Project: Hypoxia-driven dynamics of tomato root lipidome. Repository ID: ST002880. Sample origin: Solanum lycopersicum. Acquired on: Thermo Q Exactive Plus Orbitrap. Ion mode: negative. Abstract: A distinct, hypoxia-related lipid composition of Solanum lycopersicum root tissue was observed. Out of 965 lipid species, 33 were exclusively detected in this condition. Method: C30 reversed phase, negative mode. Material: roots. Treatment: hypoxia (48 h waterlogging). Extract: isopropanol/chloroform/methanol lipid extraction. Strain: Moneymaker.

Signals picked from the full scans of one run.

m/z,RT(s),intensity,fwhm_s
663.4034,572,9.6e4,14
242.9057,572,9.1e4,18
228.9055,572,8.9e4,136
116.9237,572,8.3e4,23
332.8554,572,6.2e4,22
808.5133,572,5.5e4,13
697.4901,574,2.1e5,13
158.9682,574,1.1e5,34
157.9000,574,1.0e5,42
842.5552,574,5.5e4,21
158.8922,575,6.2e4,19
301.9041,575,6.1e4,27
100.9245,577,4.6e5,8
115.9604,577,1.4e5,19
198.8638,577,1.4e5,18
115.9150,577,1.3e5,13
334.8548,577,1.2e5,42
159.0404,577,1.2e5,16
335.8562,577,1.1e5,21
160.9901,577,1.1e5,183
341.3062,577,8.9e4,14
144.9797,577,8.0e4,16
116.9688,577,7.8e4,19
607.4222,578,1.9e5,13
116.9235,578,9.9e4,14
778.4668,578,7.8e4,18
732.4616,578,5.8e4,14
117.9238,580,2.1e5,72
158.9690,580,1.4e5,29
115.9152,580,1.4e5,35
244.8486,580,6.2e4,18
130.9278,582,4.1e5,78
112.9456,582,1.5e5,19
115.8789,582,1.5e5,22
112.9805,582,1.4e5,40
158.9095,582,1.3e5,38
765.4716,582,1.2e5,16
805.1959,585,1.9e5,19
158.9679,586,1.4e5,45
762.4723,586,9.1e4,10
